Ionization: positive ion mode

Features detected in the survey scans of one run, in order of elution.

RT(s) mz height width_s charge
217 544.033 1.0e1 5 -
217 154.983 7.5e0 3 -
217 633.053 7.1e0 3 -
218 603.122 3.3e1 3 -
218 597.145 3.1e1 3 -
218 159.959 8.1e0 4 -
218 438.187 3.8e1 7 -
218 693.069 2.7e1 3 -
218 338.548 2.0e1 4 -
219 130.160 2.0e1 5 -
219 111.020 3.3e1 39 -
219 112.965 7.8e0 4 -
220 143.043 1.0e1 3 -
220 728.217 8.1e0 3 -
221 115.964 1.9e1 7 -
221 110.020 8.1e0 8 -
221 126.955 6.1e0 4 -
222 130.006 1.7e1 4 -
223 115.969 1.3e1 5 -
223 114.971 1.0e1 9 -
223 149.025 6.1e0 5 -
224 743.188 2.1e1 6 -
224 156.967 1.1e1 11 -
225 111.986 1.4e1 5 -
225 158.002 3.2e1 7 -
226 102.015 1.4e1 4 -
226 184.980 8.1e0 3 -
227 141.959 4.1e1 15 -
228 596.157 4.6e1 4 -
228 115.965 1.4e1 8 -
228 338.043 1.3e1 4 -
229 603.135 3.8e1 4 -
229 1216.227 1.9e1 6 -
229 110.021 1.0e1 3 -
229 433.112 9.1e0 3 -
229 609.110 2.6e1 6 1
229 585.546 1.7e1 3 -
229 318.207 1.6e1 3 -
229 1218.185 1.0e1 5 -
229 678.065 9.1e0 4 -
230 680.060 4.9e1 5 -
230 114.970 1.1e1 7 -
230 139.027 8.1e0 4 -
231 159.968 1.1e1 3 -
231 727.215 4.2e1 5 -
231 111.018 3.6e1 8 -
232 683.079 1.2e1 7 -
232 318.032 3.1e1 3 -
232 605.111 1.5e1 3 -
232 110.016 9.9e0 4 -
232 547.585 9.1e0 5 -
233 597.135 3.4e1 5 1
233 110.020 1.0e1 6 -
233 142.965 6.1e0 4 -
233 600.103 3.7e1 3 -
233 619.072 3.5e1 3 -
234 592.121 3.1e1 3 -
234 111.987 1.9e1 2 -
234 587.129 2.9e1 5 -
234 589.127 1.2e1 5 -
235 723.081 4.6e1 3 -
235 141.963 3.3e1 5 -
236 633.136 4.6e1 4 -
236 333.043 2.7e1 4 -
236 627.143 3.9e1 3 -
236 583.542 6.1e0 2 -
237 447.092 3.4e1 2 -
237 171.997 1.6e1 6 -
237 186.959 3.3e1 7 -
238 117.932 8.5e0 4 -
240 422.155 2.9e1 4 -
240 143.958 8.1e0 4 -
242 209.156 4.9e1 3 -
242 102.012 1.5e1 4 -
242 110.017 1.4e1 7 -
242 443.135 1.3e1 3 -
242 208.945 7.1e0 4 -
242 127.078 2.2e1 3 -
242 130.008 2.0e1 3 -
242 111.982 1.8e1 8 -
242 227.170 1.2e1 3 -
242 139.031 6.1e0 3 -
243 111.021 4.2e1 18 -
243 653.794 2.3e1 3 -
243 112.016 1.7e1 11 -
243 159.964 1.3e1 7 -
244 171.992 6.1e0 3 -
244 141.959 4.5e1 13 -
246 728.043 1.2e1 4 -
246 677.132 4.4e1 3 -
247 293.067 4.1e1 4 -
247 169.975 1.5e1 4 -
247 1178.168 1.0e1 3 -
247 114.972 9.1e0 4 -
248 158.004 2.5e1 9 -
248 154.988 1.8e1 6 -
248 102.013 8.1e0 4 -
249 151.040 4.1e1 4 -
249 447.095 2.4e1 4 -
249 592.272 1.0e1 5 -
